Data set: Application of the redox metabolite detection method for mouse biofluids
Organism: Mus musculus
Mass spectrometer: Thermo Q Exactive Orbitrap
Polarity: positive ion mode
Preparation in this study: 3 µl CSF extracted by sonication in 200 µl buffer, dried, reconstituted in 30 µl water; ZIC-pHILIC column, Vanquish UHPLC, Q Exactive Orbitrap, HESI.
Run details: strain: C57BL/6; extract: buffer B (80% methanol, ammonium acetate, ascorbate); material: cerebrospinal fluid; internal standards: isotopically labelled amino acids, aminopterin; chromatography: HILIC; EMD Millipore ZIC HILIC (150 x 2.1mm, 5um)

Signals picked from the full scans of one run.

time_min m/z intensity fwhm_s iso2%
10.55 128.071 2.5e4 18 -
10.55 612.181 2.3e4 11 -
10.55 185.990 2.3e4 9 -
10.55 165.068 2.2e4 18 -
10.59 142.026 7.2e4 18 -
10.59 261.121 4.5e4 15 -
10.59 252.159 3.9e4 101 -
10.59 233.174 3.9e4 149 -
10.59 256.263 3.7e4 20 -
10.59 124.040 3.6e4 20 -
10.59 140.118 3.6e4 31 -
10.59 417.040 3.6e4 28 -
10.59 143.118 3.4e4 26 -
10.59 251.047 2.9e4 13 -
10.59 340.393 2.6e4 9 -
10.59 535.265 2.6e4 22 -
10.59 178.131 2.5e4 33 -
10.59 118.068 2.5e4 22 -
10.59 493.350 2.5e4 11 -
10.59 166.972 2.4e4 15 -
10.59 278.269 2.1e4 11 -
10.63 146.165 4.4e4 95 -
10.63 122.096 3.3e4 57 -
10.63 142.969 3.2e4 20 -
10.63 336.310 3.1e4 94 -
10.63 253.179 2.8e4 24 -
10.63 222.113 2.4e4 18 -
10.63 289.273 2.3e4 11 -
10.63 142.086 2.1e4 22 -
10.66 335.073 5.0e4 13 -
10.66 246.060 4.5e4 20 -
10.66 178.993 3.5e4 11 -
10.66 179.064 3.1e4 53 -
10.66 220.177 3.0e4 11 -
10.66 305.268 2.9e4 20 -
10.66 223.063 2.6e4 15 -
10.70 120.987 4.5e4 13 -
10.70 164.930 3.5e4 18 -
10.70 512.415 2.8e4 28 -
10.70 185.117 2.2e4 13 -
10.74 203.052 8.7e4 13 -
10.74 394.352 4.7e4 171 -
10.74 357.282 3.9e4 42 -
10.74 474.968 3.8e4 9 -
10.74 138.055 2.6e4 11 -
10.74 111.055 2.6e4 39 -
10.74 493.407 2.6e4 18 -
10.74 446.969 2.6e4 9 -
10.74 577.413 2.4e4 11 -
10.74 332.005 2.3e4 33 -
10.74 191.111 2.1e4 35 -
10.77 452.986 5.6e4 20 -
10.77 276.155 4.2e4 11 -
10.77 600.519 3.4e4 61 -
10.77 244.190 3.0e4 22 -
10.77 135.080 2.3e4 11 -
10.81 294.006 6.2e4 31 -
10.81 708.487 3.5e4 68 -
10.81 312.228 3.1e4 15 -
10.81 244.066 2.6e4 11 -
10.81 211.169 2.2e4 18 -
10.85 216.018 6.3e4 35 -
10.85 580.322 5.7e4 22 -
10.85 144.102 5.0e4 20 -
10.85 162.099 3.7e4 101 -
10.85 431.384 3.6e4 26 -
10.85 144.065 3.5e4 39 -
10.85 372.951 3.3e4 37 -
10.85 480.234 3.0e4 11 -
10.85 229.235 3.0e4 11 -
10.85 142.086 3.0e4 37 -
10.85 168.123 2.7e4 31 -
10.85 546.463 2.7e4 22 -
10.85 101.107 2.6e4 9 -
10.85 173.153 2.0e4 11 -
10.88 504.980 7.1e4 22 -
10.88 461.002 6.6e4 18 -
10.88 162.998 6.6e4 31 -
10.88 454.998 6.3e4 13 -
10.88 200.040 6.2e4 24 -
10.88 240.032 4.4e4 42 -
10.88 196.982 4.4e4 26 -
10.88 257.044 4.0e4 26 -
10.88 706.983 3.8e4 11 -
10.88 241.067 3.6e4 20 -
10.88 232.169 3.5e4 22 -
10.88 167.081 3.4e4 9 -
10.88 290.948 3.1e4 33 -
10.88 170.118 2.7e4 35 -
10.88 400.253 2.2e4 11 -
10.88 436.932 1.9e4 9 -
10.88 157.086 1.8e4 9 -
10.92 268.967 7.9e4 24 -
10.92 165.051 4.3e4 50 -
10.92 236.222 4.0e4 99 -
10.92 728.964 3.9e4 18 -
10.92 178.035 3.6e4 24 -
10.92 246.985 3.4e4 9 -
10.92 239.102 3.1e4 33 -
10.92 158.118 2.7e4 39 -
10.92 686.200 2.4e4 20 -
10.92 142.134 1.9e4 13 -
10.96 364.136 4.0e4 81 -
10.96 308.279 3.7e4 13 -
10.96 225.196 3.3e4 134 -
10.96 169.122 3.1e4 18 -
10.96 230.140 3.1e4 15 -
10.96 421.321 3.0e4 11 -
10.96 712.997 3.0e4 9 -
10.96 340.393 3.0e4 24 -
10.96 300.201 2.9e4 26 -
10.96 212.164 2.6e4 20 -
10.96 183.102 2.3e4 11 -
10.96 131.086 2.2e4 11 -
10.96 123.080 2.0e4 20 -
10.96 329.059 1.9e4 9 -
10.99 490.124 6.1e4 18 -
10.99 356.966 4.7e4 28 -
10.99 351.066 4.2e4 15 -
10.99 374.062 4.0e4 105 -
10.99 285.200 3.1e4 22 -
10.99 143.081 1.9e4 11 -
11.03 74.099 4.8e4 9 -
11.03 445.985 2.2e4 11 -
11.03 282.057 1.7e4 9 -
11.06 174.992 4.9e4 74 -
11.06 243.980 4.2e4 13 -
11.06 117.102 3.2e4 105 -
11.06 166.046 3.1e4 46 -
11.06 518.432 2.8e4 20 -
11.06 512.106 2.3e4 9 -
11.10 177.051 5.5e4 15 -
11.10 358.979 4.3e4 116 -
11.10 261.121 4.0e4 33 -
11.10 512.415 3.8e4 9 -
11.10 535.265 3.3e4 44 -
11.10 138.091 3.1e4 50 -
11.10 128.071 2.8e4 18 -
11.10 102.055 2.7e4 18 -
11.10 138.055 2.7e4 18 -
11.10 253.179 2.5e4 37 -
11.10 74.113 2.1e4 9 -
11.14 291.129 9.4e4 15 -
11.14 90.091 8.5e4 39 -
11.14 309.984 6.7e4 42 -
11.14 308.950 5.0e4 37 -
11.14 140.118 3.7e4 37 -
11.14 180.087 3.0e4 13 -
11.14 250.051 2.9e4 22 -
11.14 277.179 2.8e4 11 -
11.14 126.103 2.3e4 26 -
11.14 330.932 2.3e4 9 -
11.17 305.097 3.6e4 13 -
11.17 758.219 3.4e4 94 -
11.17 229.235 3.0e4 20 -
11.17 296.957 2.8e4 15 -
11.17 211.169 2.5e4 11 -
11.21 164.930 7.5e4 39 -
11.21 292.972 4.4e4 39 -
11.21 168.946 3.1e4 15 -
11.21 226.097 1.7e4 11 -
11.25 557.246 3.7e4 37 -
11.25 203.007 3.2e4 46 -
11.25 179.064 3.0e4 11 -
11.25 172.097 3.0e4 140 -
11.25 126.055 2.6e4 13 -
11.25 208.191 2.5e4 44 -
11.25 220.177 2.4e4 15 -
11.25 332.999 2.3e4 20 -
11.25 126.066 2.2e4 11 -
11.25 280.162 2.1e4 13 -
11.25 194.154 1.9e4 11 -
11.28 232.169 3.3e4 64 -
11.28 202.990 3.1e4 26 -
11.28 182.084 2.9e4 24 -
11.28 185.117 2.6e4 46 -
11.28 212.164 2.5e4 11 -
11.28 183.102 2.4e4 20 -
11.28 155.154 2.1e4 13 -
11.32 205.155 1.0e5 18 -
11.32 427.095 3.7e4 15 -
11.32 217.950 3.2e4 37 -
11.32 305.268 3.1e4 66 -
11.32 173.201 2.8e4 33 -
11.32 476.321 2.7e4 33 -
11.32 186.185 2.6e4 22 -
11.32 142.969 2.5e4 9 -
11.32 120.044 2.1e4 9 -
11.36 218.984 2.8e4 33 -
11.36 158.118 2.4e4 9 -
11.36 138.055 2.1e4 13 -
11.36 105.104 2.0e4 15 -
11.39 277.179 2.9e4 11 -
11.39 362.210 2.8e4 22 -
11.39 621.439 2.5e4 22 -
11.43 142.948 8.9e4 46 -
11.43 141.091 3.6e4 44 -
11.43 137.984 3.5e4 22 -
11.43 168.946 3.2e4 11 -
11.43 104.110 2.9e4 20 -
11.43 237.169 2.6e4 44 -
11.43 244.933 2.5e4 13 -
11.47 144.927 7.9e4 39 -
11.47 149.056 5.5e4 28 -
11.47 234.917 4.1e4 24 -
11.47 304.175 3.6e4 88 -
11.47 244.190 3.3e4 39 -
11.47 316.188 3.3e4 31 -
11.47 380.336 3.1e4 72 -
11.47 186.912 3.0e4 15 -
11.47 120.044 2.8e4 13 -
11.47 226.936 2.7e4 20 -
11.47 164.128 2.5e4 24 -
11.47 206.067 2.5e4 48 -
11.47 287.221 2.5e4 18 -
11.47 422.338 2.4e4 9 -
11.47 195.974 2.3e4 13 -
11.47 173.154 2.3e4 20 -
11.47 140.959 2.2e4 22 -
11.47 374.903 2.0e4 13 -
11.47 136.076 2.0e4 11 -
11.47 189.149 2.0e4 9 -
11.47 170.093 1.8e4 9 -
11.47 230.175 1.5e4 9 -
11.50 203.223 4.3e4 35 -
11.50 493.349 3.1e4 24 -
11.50 203.956 2.8e4 33 -
11.50 251.047 2.3e4 15 -
11.50 139.075 2.2e4 15 -
11.50 103.956 1.7e4 9 -
11.54 220.925 3.5e4 31 -
11.54 351.067 3.2e4 11 -
11.54 190.050 2.8e4 35 -
11.54 612.181 2.7e4 22 -
11.54 203.143 2.0e4 11 -
11.58 421.321 3.1e4 42 -
11.58 179.064 3.1e4 28 -
11.58 238.180 3.0e4 50 -
11.58 521.381 2.8e4 11 -
11.58 448.349 2.6e4 18 -
11.58 211.169 2.4e4 24 -
11.58 131.118 2.2e4 13 -
11.58 251.070 2.0e4 18 -
11.58 154.086 2.0e4 9 -
11.58 201.160 1.9e4 20 -
11.61 215.973 4.7e4 15 -
11.61 214.939 4.0e4 11 -
11.61 231.950 3.8e4 15 -
11.61 472.339 3.2e4 35 -
11.61 191.958 3.1e4 13 -
11.61 167.082 2.1e4 18 -
11.65 217.007 9.4e4 18 -
11.65 195.025 5.7e4 11 -
11.65 196.941 4.1e4 18 -
11.65 230.916 3.9e4 15 -
11.65 190.924 3.9e4 13 -
11.65 327.252 3.2e4 123 -
11.65 226.159 2.9e4 55 -
11.65 143.107 2.9e4 88 -
11.65 115.112 2.4e4 22 -
11.65 252.123 2.3e4 37 -
11.65 261.121 2.3e4 9 -
11.65 107.070 2.0e4 18 -
11.69 265.111 9.8e4 35 -
11.69 232.984 5.8e4 15 -
11.69 570.457 3.7e4 57 -
11.69 122.071 3.0e4 39 -
11.69 134.966 3.0e4 11 -
11.69 309.227 2.5e4 46 -
11.69 417.040 2.5e4 26 -
11.69 280.162 1.9e4 13 -
11.72 304.161 4.8e4 13 -
11.72 364.136 3.3e4 42 -
11.72 140.118 3.2e4 31 -
11.72 362.210 2.9e4 15 -
11.72 614.482 2.9e4 18 -
11.72 685.201 2.9e4 68 -
11.72 276.155 2.8e4 13 -
11.72 229.235 2.8e4 70 -
11.72 239.102 2.8e4 13 -
11.72 277.179 2.7e4 15 -
11.72 157.122 2.6e4 9 -
11.72 276.897 2.1e4 9 -
11.72 191.111 2.0e4 18 -
11.72 74.079 1.8e4 20 -
11.76 221.149 9.5e4 20 -
11.76 664.462 4.4e4 178 -
11.76 460.269 4.0e4 33 -
11.76 106.086 3.1e4 37 -
11.76 220.133 3.1e4 57 -
11.76 417.238 2.8e4 11 -
11.76 253.180 2.3e4 9 -
11.76 422.337 2.0e4 11 -
11.79 124.041 3.5e4 18 -
11.79 306.851 2.8e4 15 -
11.79 123.080 1.9e4 9 -
11.83 641.149 6.9e4 15 -
11.83 613.158 3.9e4 15 -
11.83 312.228 3.8e4 11 -
11.83 236.985 3.6e4 11 -
11.83 221.008 3.4e4 11 -
11.83 588.446 3.2e4 37 -
11.83 154.086 3.1e4 9 -
11.83 708.487 2.8e4 31 -
11.83 278.247 2.8e4 11 -
11.83 493.408 2.8e4 11 -
11.83 431.384 2.7e4 24 -
11.83 404.819 2.4e4 9 -
11.83 122.096 2.4e4 18 -
11.83 518.432 2.2e4 18 -
11.83 546.464 2.0e4 9 -
11.87 224.979 8.8e4 20 -
11.87 260.001 8.4e4 18 -
11.87 244.023 7.5e4 20 -
11.87 580.322 6.5e4 20 -
11.87 218.974 6.2e4 20 -
11.87 382.836 5.5e4 11 -
11.87 488.300 4.8e4 101 -
11.87 180.894 4.1e4 22 -
11.87 340.267 4.0e4 124 -
11.87 369.428 3.8e4 24 -
11.87 535.264 3.5e4 70 -
11.87 102.055 3.4e4 66 -
11.87 75.093 3.2e4 81 -
11.87 184.949 3.2e4 13 -
11.87 297.897 3.1e4 11 -
11.87 303.901 2.8e4 11 -
11.87 168.123 2.8e4 39 -
11.87 166.071 2.8e4 26 -
11.87 285.200 2.8e4 13 -
11.87 109.101 2.8e4 42 -
11.87 600.519 2.7e4 18 -
11.87 239.102 2.7e4 9 -
11.87 533.387 2.5e4 9 -
11.87 173.201 2.4e4 11 -
11.87 210.112 2.0e4 11 -
11.87 340.393 2.0e4 9 -
11.87 197.008 1.6e4 9 -
11.90 240.956 7.1e4 20 -
11.90 239.922 6.6e4 20 -
11.90 284.869 6.3e4 15 -
11.90 183.965 3.8e4 13 -
11.90 280.104 3.1e4 42 -
11.90 138.091 2.8e4 26 -
11.90 278.861 2.8e4 13 -
11.90 520.436 2.6e4 31 -
11.90 199.930 2.6e4 11 -
11.90 158.913 2.5e4 9 -
11.90 142.086 2.0e4 24 -
11.90 217.940 2.0e4 13 -
11.94 204.913 6.2e4 20 -
11.94 223.945 5.4e4 22 -
11.94 202.997 5.3e4 20 -
11.94 238.888 4.0e4 20 -
11.94 198.896 3.2e4 13 -
11.94 332.999 2.7e4 13 -
11.98 132.077 8.6e4 11 -
11.98 256.263 3.9e4 42 -
11.98 222.911 3.4e4 15 -
11.98 113.071 3.0e4 11 -
11.98 178.035 3.0e4 48 -
11.98 400.254 2.5e4 20 -
11.98 237.169 2.5e4 15 -
11.98 223.063 2.4e4 20 -
11.98 758.219 2.4e4 20 -
11.98 170.118 2.2e4 31 -
11.98 169.086 1.9e4 15 -
11.98 111.055 1.8e4 9 -
11.98 229.199 1.8e4 9 -
11.98 220.177 1.4e4 9 -
12.01 180.087 5.9e4 114 -
12.01 238.180 3.1e4 37 -
12.01 277.179 2.7e4 18 -
12.01 211.169 2.7e4 26 -
12.01 424.071 2.5e4 15 -
12.01 166.046 2.5e4 9 -
12.01 156.150 2.3e4 28 -
12.01 196.105 2.0e4 11 -
12.01 185.165 2.0e4 26 -
12.01 170.129 1.8e4 9 -
12.05 102.091 3.0e4 64 -
12.05 289.273 2.6e4 9 -
12.05 322.909 2.0e4 18 -
12.09 74.099 5.1e4 11 -
12.09 124.040 3.4e4 35 -
12.09 125.096 2.2e4 15 -
12.09 448.349 2.0e4 9 -
12.09 413.265 1.8e4 11 -
12.12 74.060 2.5e4 31 -
12.16 297.057 4.0e4 42 -
12.16 190.050 3.2e4 72 -
12.16 521.381 3.0e4 55 -
12.16 332.999 2.8e4 20 -
12.16 128.071 2.4e4 20 -
12.16 186.912 2.2e4 13 -
12.16 278.012 2.1e4 13 -
12.16 127.087 2.1e4 11 -
12.16 614.482 2.0e4 13 -
12.16 212.164 1.9e4 11 -
12.20 203.007 3.3e4 26 -
